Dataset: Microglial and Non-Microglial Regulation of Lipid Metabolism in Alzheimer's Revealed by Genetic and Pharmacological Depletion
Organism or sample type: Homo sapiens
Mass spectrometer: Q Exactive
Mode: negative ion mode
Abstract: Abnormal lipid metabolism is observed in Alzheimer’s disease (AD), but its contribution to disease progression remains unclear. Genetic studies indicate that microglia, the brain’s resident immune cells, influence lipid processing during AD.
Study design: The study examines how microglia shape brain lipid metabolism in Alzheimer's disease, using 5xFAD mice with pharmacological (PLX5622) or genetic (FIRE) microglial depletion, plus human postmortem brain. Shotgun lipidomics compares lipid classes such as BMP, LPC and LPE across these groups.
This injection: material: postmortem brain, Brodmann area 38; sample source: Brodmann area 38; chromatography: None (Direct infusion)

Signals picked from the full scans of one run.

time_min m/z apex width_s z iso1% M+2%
2.46 744.511 6.3e4 4 - - -
2.46 601.492 6.2e4 9 - - -
2.46 718.460 5.8e4 13 - - -
2.46 651.401 5.0e4 7 - - -
2.47 854.575 7.0e4 8 - - -
2.47 588.502 6.9e4 28 - - -
2.47 768.950 6.5e4 9 - - -
2.47 809.426 6.4e4 7 - - -
2.47 723.511 6.2e4 3 - - -
2.47 741.010 6.1e4 9 - - -
2.47 563.497 5.4e4 5 - - -
2.47 756.930 5.1e4 10 - - -
2.48 582.374 7.5e4 9 - - -
2.48 759.973 6.8e4 7 - - -
2.48 780.578 6.6e4 8 - - -
2.48 866.512 6.5e4 12 - - -
2.48 956.915 6.4e4 8 - - -
2.48 764.003 6.4e4 2 - - -
2.48 847.524 6.3e4 4 - - -
2.48 581.509 6.2e4 5 - - -
2.48 821.849 6.0e4 5 - - -
2.48 608.471 6.0e4 10 - - -
2.49 694.950 6.6e4 11 - - -
2.49 772.479 6.0e4 9 - - -
2.50 874.922 6.9e4 3 - - -
2.50 736.434 5.4e4 3 - - -
2.52 844.599 6.0e4 15 - - -
2.52 908.530 5.3e4 5 - - -
2.55 744.511 6.9e4 8 - - -
2.55 616.358 6.2e4 12 - - -
2.56 588.488 6.8e4 5 - - -
2.56 708.935 7.1e4 13 - - -
2.57 698.464 6.9e4 5 - - -
2.58 628.906 6.1e4 3 - - -
2.58 672.875 5.8e4 7 - - -
2.59 843.510 7.5e4 9 - - -
2.59 701.525 6.4e4 7 - - -
2.59 872.833 5.4e4 5 - - -
2.59 604.860 5.0e4 8 - - -
2.59 665.434 4.9e4 6 - - -
2.59 804.947 4.4e4 3 - - -
2.60 847.524 7.3e4 8 - - -
2.60 674.944 6.9e4 17 - - -
2.60 600.940 6.5e4 10 - - -
2.60 566.518 6.4e4 8 - - -
2.60 586.859 5.9e4 7 - - -
2.60 821.850 5.6e4 7 - - -
2.61 950.915 7.2e4 4 - - -
2.61 566.948 7.2e4 13 - - -
2.61 701.486 6.3e4 14 - - -
2.65 610.949 6.7e4 2 - - -
2.65 734.934 6.1e4 5 - - -
2.65 741.010 4.8e4 4 - - -
2.67 745.551 6.9e4 3 - - -
2.68 994.875 6.8e4 5 - - -
2.68 993.415 6.8e4 4 - - -
2.68 627.447 6.5e4 14 - - -
2.68 857.460 5.8e4 4 - - -
2.69 802.510 5.0e4 5 - - -
2.69 701.525 4.2e4 3 - - -
2.70 700.479 6.6e4 6 - - -
2.70 745.899 6.3e4 5 - - -
2.70 900.918 6.9e4 5 - - -
2.70 872.530 6.9e4 8 - - -
2.70 736.434 5.8e4 4 - - -
2.70 827.556 5.0e4 5 - - -
2.70 582.374 4.8e4 5 - - -
2.73 781.527 7.5e4 5 - - -
2.73 918.655 6.3e4 23 - - -
2.73 759.973 4.8e4 4 - - -
2.74 588.488 7.6e4 4 - - -
2.74 563.499 7.0e4 5 - - -
2.74 566.518 7.0e4 6 - - -
2.74 723.490 6.7e4 12 - - -
2.74 879.599 6.6e4 6 - - -
2.74 625.949 6.2e4 6 - - -
2.75 627.447 7.5e4 4 - - -
2.75 615.253 7.3e4 6 - - -
2.75 630.535 6.6e4 8 - - -
2.75 761.894 6.5e4 11 - - -
2.75 591.760 6.0e4 6 - - -
2.75 568.446 5.5e4 5 - - -
2.75 878.887 5.3e4 6 - - -
2.76 769.527 7.3e4 10 - - -
2.76 840.927 5.8e4 4 - - -
2.76 822.572 5.8e4 5 - - -
2.76 917.531 4.6e4 6 - - -
2.76 930.626 7.5e4 8 - - -
2.78 844.635 6.2e4 11 - - -
2.78 785.510 6.0e4 4 - - -
2.78 608.471 5.3e4 4 - - -
2.78 822.594 5.1e4 4 - - -
2.79 580.358 7.3e4 22 - - -
2.79 787.562 6.1e4 9 - - -
2.83 699.974 7.5e4 3 - - -
2.83 994.876 6.5e4 12 - - -
2.84 701.525 6.6e4 10 - - -
2.85 695.903 7.1e4 6 - - -
2.85 701.487 7.1e4 5 - - -
2.85 750.476 7.0e4 3 - - -
2.85 948.834 6.7e4 4 - - -
2.85 585.448 6.4e4 3 - - -
2.85 983.912 6.2e4 3 - - -
2.85 584.351 5.9e4 7 - - -
2.85 889.554 5.5e4 5 - - -
2.86 578.909 7.5e4 11 - - -
2.86 843.510 6.3e4 4 - - -
2.86 942.417 5.6e4 7 - - -
2.90 878.888 7.3e4 9 - - -
2.90 783.926 6.3e4 5 - - -
2.90 730.947 5.1e4 5 - - -
2.90 862.609 7.0e4 15 - - -
2.90 566.949 6.0e4 9 - - -
2.90 699.491 5.6e4 5 - - -
2.90 782.529 5.6e4 5 - - -
2.90 715.500 5.6e4 5 - - -
2.91 944.878 6.7e4 4 - - -
2.91 551.951 6.6e4 16 - - -
2.91 950.915 6.5e4 5 - - -
2.92 659.445 6.0e4 7 - - -
2.93 933.915 7.5e4 12 - - -
2.93 600.941 6.4e4 7 - - -
2.93 844.636 6.3e4 3 - - -
2.94 867.924 7.1e4 14 - - -
2.97 672.875 5.6e4 8 - - -
2.97 983.838 5.4e4 3 - - -
2.97 761.894 5.3e4 5 - - -
2.97 563.499 4.9e4 4 - - -
2.97 721.496 4.7e4 3 - - -
2.98 810.433 7.5e4 13 - - -
2.98 956.915 7.5e4 19 - - -
2.98 973.830 7.1e4 8 - - -
2.98 734.935 6.7e4 12 - - -
2.98 785.510 6.6e4 8 - - -
2.98 755.401 6.3e4 3 - - -
2.99 601.492 4.9e4 4 - - -
2.99 668.958 4.8e4 5 - - -
3.04 907.919 6.2e4 3 - - -
3.04 566.948 5.7e4 4 - - -
3.04 950.916 6.2e4 7 - - -
3.05 831.531 5.8e4 10 - - -
3.06 988.836 6.8e4 4 - - -
3.06 579.254 6.4e4 6 - - -
3.06 934.657 6.2e4 4 - - -
3.07 583.468 7.4e4 13 - - -
3.07 901.537 6.9e4 4 - - -
3.07 560.471 6.2e4 4 - - -
3.07 780.581 5.7e4 5 - - -
3.07 944.880 5.3e4 6 - - -
3.09 824.655 7.3e4 10 - - -
3.09 885.587 6.9e4 11 - - -
3.09 620.860 6.7e4 12 - - -
3.09 874.600 6.6e4 12 - - -
3.09 675.442 6.2e4 5 - - -
3.10 844.636 6.9e4 12 - - -
3.10 848.799 6.4e4 5 - - -
3.10 731.499 6.3e4 6 - - -
3.10 588.488 6.2e4 6 - - -
3.11 743.536 7.5e4 7 - - -
3.11 627.554 7.3e4 3 - - -
3.11 584.352 6.8e4 6 - - -
3.11 918.655 6.6e4 7 - - -
3.11 884.594 6.6e4 10 - - -
3.11 615.254 6.5e4 3 - - -
3.11 723.510 5.8e4 3 - - -
3.12 715.468 7.6e4 10 - - -
3.12 721.495 6.6e4 3 - - -
3.13 671.380 7.6e4 15 - - -
3.13 752.507 6.1e4 8 - - -
3.13 764.004 4.9e4 7 - - -
3.13 787.562 4.6e4 5 - - -
3.15 867.924 4.5e4 4 - - -
3.15 756.930 4.0e4 4 - - -
3.16 625.315 7.5e4 27 - - -
3.16 802.510 6.3e4 6 - - -
3.16 915.580 5.5e4 4 - - -
3.16 984.817 4.2e4 3 - - -
3.17 650.937 5.6e4 4 - - -
3.17 736.435 5.6e4 8 - - -
3.17 699.490 5.7e4 8 - - -
3.19 901.536 5.3e4 4 - - -
3.19 902.595 5.0e4 4 - - -
3.20 630.535 5.6e4 8 - - -
3.20 808.660 5.3e4 3 - - -
3.21 856.923 5.6e4 4 - - -
3.21 579.254 4.6e4 5 - - -
3.23 840.526 5.4e4 6 - - -
3.23 728.899 5.0e4 6 - - -
3.23 692.461 4.6e4 6 - - -
3.23 956.915 4.5e4 5 - - -
3.24 592.860 7.3e4 6 - - -
3.24 821.850 6.1e4 8 - - -
3.24 658.440 6.0e4 4 - - -
3.24 588.489 5.5e4 6 - - -
3.24 617.868 5.4e4 3 - - -
3.24 911.883 5.3e4 6 - - -
3.24 848.799 4.8e4 6 - - -
3.25 591.946 6.6e4 9 - - -
3.25 580.358 5.6e4 7 - - -
3.27 710.966 7.6e4 23 - - -
